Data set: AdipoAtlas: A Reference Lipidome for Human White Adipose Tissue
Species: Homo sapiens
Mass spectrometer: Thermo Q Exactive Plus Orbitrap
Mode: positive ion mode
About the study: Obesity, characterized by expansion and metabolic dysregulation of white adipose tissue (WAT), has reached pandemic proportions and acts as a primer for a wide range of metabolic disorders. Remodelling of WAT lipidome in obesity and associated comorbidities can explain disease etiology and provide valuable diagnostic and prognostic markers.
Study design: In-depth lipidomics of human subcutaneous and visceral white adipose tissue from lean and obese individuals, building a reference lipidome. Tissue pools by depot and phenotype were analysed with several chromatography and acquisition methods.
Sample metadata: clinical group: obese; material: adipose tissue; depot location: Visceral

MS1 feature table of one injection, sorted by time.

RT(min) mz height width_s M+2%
17.45 214.095 1.2e6 7 -
17.45 159.030 1.1e6 25 -
17.47 790.571 5.5e6 11 -
17.47 613.480 4.2e6 14 8
17.47 718.574 3.9e6 19 14
17.47 573.487 2.3e6 11 -
17.47 798.600 1.4e6 29 -
17.47 820.621 1.1e6 17 -
17.47 610.531 1.0e6 13 -
17.47 780.530 8.9e5 11 -
17.47 629.454 7.5e5 13 -
17.48 816.587 1.9e6 16 -
17.48 776.558 7.2e5 11 -
17.49 1098.013 1.4e6 7 45
17.49 1150.992 5.4e5 7 33
17.50 774.591 1.3e6 13 -
17.50 576.475 1.1e6 8 -
17.50 562.508 6.0e5 8 -
17.51 212.074 2.1e6 38 -
17.51 214.095 1.2e6 7 -
17.51 832.543 6.9e5 10 -
17.52 105.954 5.2e5 27 -
17.54 832.582 1.8e6 13 -
17.54 114.092 1.4e6 49 -
17.54 794.567 1.1e6 17 -
17.55 146.980 3.5e6 11 -
17.56 214.084 1.5e6 12 -
17.56 141.000 4.5e6 3 -
17.58 149.023 1.9e6 15 -
17.59 103.956 1.1e6 20 -
17.62 833.585 9.2e5 13 -
17.62 748.525 6.5e5 10 -
17.62 1128.024 5.6e5 6 -
17.63 726.543 4.6e6 10 -
17.63 639.496 2.7e6 6 12
17.63 780.589 2.6e6 18 11
17.63 856.582 1.9e6 7 19
17.63 722.509 1.8e6 9 -
17.63 564.535 1.1e6 9 -
17.63 1158.034 7.4e5 5 41
17.63 606.486 6.8e5 6 -
17.64 118.065 2.0e6 26 -
17.64 177.055 2.0e6 41 -
17.64 159.011 1.8e6 23 -
17.65 141.000 4.7e6 6 -
17.67 599.503 5.9e5 11 -
17.68 146.980 2.8e6 4 -
17.68 617.513 6.2e5 15 -
17.68 753.587 3.3e6 7 11
17.68 544.303 8.7e5 7 -
17.68 824.538 5.4e5 5 -
17.68 565.538 4.9e5 8 -
17.70 141.000 4.2e6 2 -
17.70 215.089 1.7e6 47 -
17.70 214.084 1.4e6 12 -
17.70 232.119 9.8e5 99 -
17.70 215.095 5.1e5 7 -
17.73 756.551 5.0e6 23 -
17.73 535.472 6.9e5 9 -
17.73 799.544 5.7e5 6 -
17.74 770.060 6.8e5 12 -
17.75 212.074 2.2e6 25 -
17.75 578.039 4.9e5 3 -
17.76 783.068 1.0e6 24 -
17.76 759.068 4.9e5 10 -
17.77 159.011 1.9e6 4 -
17.77 118.065 1.8e6 9 -
17.77 571.512 5.5e5 12 -
17.78 738.542 1.4e6 12 -
17.78 1468.130 1.0e6 9 -
17.79 756.589 2.5e6 10 -
17.79 783.636 1.6e6 13 21
17.79 730.573 8.5e5 13 -
17.79 190.395 7.8e5 16 -
17.79 183.640 5.8e5 13 -
17.79 1465.167 5.6e5 4 -
17.79 610.531 5.5e5 10 -
17.79 1150.350 5.5e5 11 -
17.79 786.635 5.1e5 7 -
17.79 786.562 4.9e5 12 -
17.80 757.554 2.4e6 16 -
17.80 570.509 1.1e6 12 -
17.80 1162.355 5.9e5 12 -
17.80 591.498 5.6e5 10 -
17.81 190.144 1.8e6 10 -
17.81 704.558 1.5e6 8 -
17.81 684.203 1.3e6 11 -
17.81 792.552 1.3e6 8 -
17.81 1469.133 7.2e5 10 -
17.81 763.385 4.9e5 11 -
17.81 125.000 1.6e6 14 -
17.81 779.558 5.2e5 9 -
17.81 757.789 5.2e5 12 -
17.82 102.092 2.5e6 6 -
17.82 1149.348 6.7e5 3 -
17.83 214.084 1.3e6 9 -
17.84 784.570 1.5e6 22 -
17.84 772.076 8.2e5 7 -
17.85 100.076 5.5e6 6 -
17.85 686.201 7.0e5 8 -
17.86 1494.145 5.1e5 10 -
17.87 399.769 6.6e5 7 -
17.87 141.000 4.2e6 6 -
17.87 1162.857 9.0e5 4 -
17.87 339.289 4.9e5 13 -
17.88 771.575 9.5e5 13 -
17.88 760.661 6.1e5 8 -
17.88 760.518 5.2e5 13 -
17.89 118.065 2.1e6 6 -
17.89 798.540 1.0e6 25 -
17.89 361.273 5.9e5 13 -
17.89 753.562 4.9e5 14 -
17.90 574.314 6.6e5 8 -
17.92 550.628 1.4e6 10 -
17.94 813.609 3.6e6 11 -
17.94 214.084 1.3e6 7 -
17.95 141.000 4.5e6 3 -
17.95 160.023 8.9e5 27 -
17.95 810.653 8.5e5 21 -
17.95 692.522 5.4e5 9 -
17.96 214.095 1.5e6 65 -
17.96 720.554 7.3e5 15 -
17.97 796.621 1.9e6 13 -
17.97 540.535 1.1e6 9 -
17.97 810.639 8.9e5 8 -
17.97 748.574 5.7e5 7 -
17.98 159.011 1.9e6 20 -
18.00 149.023 1.6e6 20 -
18.01 746.569 5.4e6 11 -
18.01 118.065 2.0e6 10 -
18.01 596.525 1.5e6 11 -
18.01 807.574 1.1e6 9 -
18.01 190.144 7.3e5 5 -
18.01 779.603 6.4e5 12 25
18.01 848.556 6.1e5 8 -
18.02 744.553 4.1e6 10 -
18.02 809.652 1.4e6 29 -
18.02 759.628 1.1e6 14 -
18.02 797.624 1.1e6 15 -
18.02 714.542 4.9e5 8 -
18.03 144.982 5.4e6 9 -
18.03 658.540 3.2e6 10 -
18.03 622.540 6.8e5 9 -
18.03 900.569 5.9e5 11 -
18.03 706.574 5.8e5 13 -
18.04 214.085 1.3e6 11 -
18.04 850.553 9.6e5 12 -
18.04 739.546 8.6e5 10 -
18.04 597.528 6.3e5 9 -
18.04 740.520 6.1e5 10 -
18.04 684.555 6.1e5 9 -
18.04 732.590 5.1e5 13 -
18.06 146.980 2.7e6 5 -
18.07 149.023 1.6e6 3 -
18.07 796.584 1.4e6 11 -
18.07 814.623 1.1e6 12 -
18.07 660.557 6.4e5 10 -
18.08 100.076 5.8e6 5 -
18.08 214.084 1.3e6 10 -
18.08 820.582 5.4e5 15 -
18.10 144.982 5.1e6 2 -
18.10 738.543 1.6e6 11 -
18.11 813.619 3.3e6 15 -
18.11 821.586 5.0e5 8 -
18.12 760.621 5.2e5 6 -
18.13 790.535 1.6e6 11 -
18.13 797.589 1.3e6 12 -
18.13 141.000 4.8e6 9 -
18.13 782.605 8.3e5 16 -
18.13 745.621 6.7e5 13 15
18.14 795.574 1.1e6 15 -
18.14 821.083 8.2e5 8 -
18.15 756.589 2.1e6 17 11
18.15 786.633 1.2e6 8 -
18.16 786.638 1.6e6 7 -
18.18 118.065 1.8e6 4 -
18.20 798.093 4.9e5 9 -
18.22 749.588 2.9e6 16 -
18.22 825.559 1.1e6 13 -
18.22 787.642 8.5e5 12 -
18.22 196.648 7.7e5 16 -
18.22 1201.881 6.6e5 8 -
18.23 146.980 2.7e6 11 -
18.24 118.065 1.9e6 3 -
18.24 214.084 1.5e6 11 -
18.25 809.083 2.5e6 11 -
18.25 786.562 1.7e6 15 -
18.25 1201.379 5.2e5 8 -
18.26 102.092 4.4e6 26 -
18.26 818.604 9.0e5 11 -
18.26 750.591 8.0e5 19 -
18.26 412.777 6.5e5 6 -
18.27 876.569 3.0e6 11 15
18.27 824.555 2.0e6 11 -
18.27 159.011 2.0e6 13 -
18.27 778.575 9.9e5 8 -
18.27 794.568 6.7e5 29 -
18.27 866.541 5.0e5 9 -
18.28 752.558 4.9e6 12 -
18.28 177.055 2.2e6 15 -
18.28 714.542 5.2e5 11 -
18.29 773.588 1.2e6 11 -
18.29 774.541 6.8e5 10 -
18.30 214.084 1.6e6 10 -
18.30 103.956 1.1e6 25 -
18.31 141.000 4.7e6 5 -
18.31 184.073 1.9e6 5 -
18.32 118.065 2.1e6 49 -
18.32 766.535 8.0e5 10 -
18.32 755.603 6.8e5 12 -
18.32 754.565 5.8e5 12 -
18.33 772.584 2.5e6 12 -
18.34 146.980 3.2e6 6 -
18.34 149.023 2.1e6 16 -
18.37 141.000 4.6e6 4 -
18.37 160.023 7.9e5 33 -
18.38 177.055 2.1e6 11 -
18.38 580.442 5.1e5 10 -
18.39 733.621 3.8e6 15 -
18.39 541.483 1.7e6 8 -
18.39 612.556 1.3e6 11 -
18.40 634.540 5.8e6 8 12
18.40 285.242 5.6e6 9 -
18.40 605.454 4.3e6 12 -
18.40 146.980 3.0e6 5 -
18.40 776.558 3.0e6 9 -
18.40 639.495 2.5e6 10 -
18.40 184.073 1.7e6 2 -
18.40 340.292 1.3e6 10 -
18.40 643.529 8.4e5 6 -
18.40 624.236 4.9e5 11 -
18.41 665.511 3.4e6 11 10
18.41 796.621 2.9e6 8 -
18.41 524.540 2.7e6 8 7
18.41 568.502 2.1e6 8 -
18.41 1156.974 1.6e6 10 -
18.41 1129.955 1.3e6 9 32
18.41 579.438 1.0e6 10 -
18.41 662.562 8.3e5 8 -
18.41 657.467 8.1e5 10 -
18.41 758.605 6.0e5 10 -
18.41 663.453 5.0e5 5 -
18.42 102.128 6.8e5 9 -
18.43 141.000 4.5e6 5 -
18.44 567.498 4.9e6 10 -
18.44 661.559 3.8e6 10 -
18.44 184.073 1.8e6 3 -
18.44 686.571 1.2e6 11 -
18.44 613.561 6.9e5 11 -
18.45 339.289 5.3e6 10 -
18.45 606.457 1.6e6 13 -
18.45 114.092 1.4e6 13 -
18.45 103.956 1.2e6 13 -
18.45 638.572 1.1e6 16 -
18.45 584.549 6.4e5 9 -
18.45 576.571 6.2e5 10 -
18.45 1155.971 2.0e6 9 -
18.45 797.652 8.0e5 11 -
18.45 658.471 5.4e5 10 -
18.45 445.970 5.1e5 9 -
18.46 1181.986 1.4e6 9 -
18.47 159.011 1.9e6 16 -
18.48 146.980 3.2e6 3 -
18.50 214.085 1.3e6 11 -
18.51 691.527 6.3e5 8 -
18.51 958.688 5.1e5 6 -
18.51 745.619 3.3e6 13 12
18.51 184.073 3.0e6 5 -
18.51 836.617 2.2e6 15 -
18.51 820.621 1.3e6 22 -
18.51 1182.990 9.3e5 11 -
18.52 834.597 3.8e6 10 -
18.52 146.980 2.9e6 3 -
18.52 772.611 1.2e6 10 -
18.52 572.538 1.1e6 6 -
18.52 125.986 8.6e5 71 -
18.52 793.591 7.7e5 11 -
18.52 577.480 6.1e5 13 -
18.54 214.084 1.6e6 9 -
18.54 159.030 1.0e6 17 -
18.55 740.556 3.3e6 12 -
18.56 184.073 2.1e6 9 -
18.57 141.000 4.6e6 7 -
18.58 816.587 1.5e6 10 -
18.58 815.625 1.2e6 12 -
18.58 767.602 5.9e5 10 -
18.58 741.559 1.4e6 10 -
18.60 114.092 1.4e6 10 -
18.60 797.586 6.3e5 10 -
18.61 141.000 5.1e6 6 -
18.61 177.055 2.1e6 11 -
18.61 149.023 2.0e6 8 -
18.61 159.030 1.1e6 9 -
18.61 1209.005 5.8e5 11 -
18.62 214.084 1.7e6 10 -
18.63 602.522 5.7e6 9 -
18.63 212.074 2.2e6 62 -
18.63 770.569 1.6e6 11 -
18.63 729.562 1.6e6 9 -
18.63 821.624 9.0e5 20 -
18.63 817.590 8.4e5 11 -
18.63 683.483 6.3e5 12 -
18.63 772.640 6.1e5 9 -
18.63 610.566 5.6e5 5 -
18.63 750.540 5.1e5 10 -
18.64 159.011 2.0e6 30 -
18.64 724.524 1.2e6 12 -
18.64 618.505 6.3e5 12 -
18.65 146.980 2.8e6 3 -
18.66 610.565 6.1e5 3 -
18.67 593.514 3.7e6 10 -
18.67 160.023 7.6e5 18 -
18.68 619.529 3.0e6 8 11
18.69 676.527 5.1e5 10 -
18.70 594.517 1.6e6 9 -
18.70 822.637 1.0e6 25 20
18.70 824.616 7.2e5 12 -
18.70 263.237 6.7e5 10 -
18.71 631.469 4.7e6 19 7
18.71 773.625 4.3e6 13 -
18.71 774.540 3.3e6 12 12
18.71 657.485 2.6e6 16 7
18.71 184.073 1.7e6 4 -
18.71 778.574 1.6e6 11 -
18.71 771.635 1.4e6 12 -
18.71 664.587 1.2e6 9 17
18.71 430.380 8.7e5 9 -
18.71 639.576 6.9e5 13 -
18.71 1234.018 6.4e5 9 -
18.71 572.525 1.6e6 25 -
18.71 1208.002 5.9e5 11 -
18.72 796.522 5.9e5 7 -
18.73 537.488 1.6e6 12 9
18.73 779.577 8.5e5 10 -
18.74 214.095 1.3e6 11 -
18.77 638.573 6.5e5 5 -
18.77 177.055 2.2e6 9 -
18.77 149.023 2.1e6 10 -
18.77 114.092 1.5e6 26 -
18.78 184.073 1.4e6 5 -
18.80 214.096 1.2e6 2 -
18.81 768.588 3.4e6 16 -
18.81 742.572 2.1e6 16 -
18.81 545.508 6.1e5 10 -
18.81 445.970 5.3e5 5 -
18.83 214.084 1.5e6 8 -
18.83 141.000 5.1e6 14 -
18.83 769.591 1.6e6 17 -
18.83 548.540 1.1e6 11 -
18.83 758.221 9.6e5 11 -
18.84 146.980 3.4e6 3 -
18.85 214.085 1.6e6 12 -
18.85 818.603 1.1e6 17 -
18.86 149.023 2.2e6 20 -
18.86 160.023 6.3e5 5 -
18.87 177.055 2.3e6 12 -
18.88 797.624 3.5e6 20 -
18.88 792.587 3.2e6 15 -
18.88 588.532 2.3e6 9 10
18.88 566.551 2.1e6 11 9
18.88 759.221 7.2e5 10 -
18.88 665.511 6.7e5 9 -
18.89 839.635 2.7e6 13 -
18.89 800.616 1.5e6 17 -
18.89 549.543 4.9e5 10 -
18.90 214.095 1.2e6 11 -
18.90 819.606 6.0e5 18 -
18.91 838.631 5.1e6 15 -
18.91 146.980 3.3e6 8 -
18.91 860.613 8.7e5 12 -
18.93 184.073 1.6e6 9 -
18.93 103.956 1.1e6 31 -
18.93 840.638 8.2e5 11 -
18.93 570.547 6.8e5 10 -
18.93 732.590 6.7e5 16 -
18.94 750.540 1.7e6 11 -
18.95 662.571 1.8e6 12 10
18.95 667.527 1.5e6 11 13
18.95 666.579 7.6e5 9 -
18.95 226.951 7.0e5 18 -
18.95 644.597 5.3e5 12 -
18.96 642.545 4.9e5 11 -
18.96 615.551 7.0e5 10 -
18.98 141.000 5.0e6 11 -
18.98 214.084 1.7e6 11 -
18.98 592.566 1.6e6 10 9
18.98 159.030 1.2e6 46 -
18.99 614.548 1.5e6 10 -
18.99 605.584 1.2e6 10 -
18.99 574.556 5.8e5 11 -
19.00 214.095 1.2e6 10 -
19.00 564.507 9.3e5 10 -
19.01 619.470 6.1e5 9 -
19.02 577.480 1.2e6 21 -
19.03 603.496 3.7e6 10 -
19.03 177.055 2.4e6 3 -
19.03 629.511 1.6e6 10 8
19.04 563.503 2.5e6 10 -
19.04 901.637 9.8e5 9 18
19.05 598.540 4.3e6 11 10
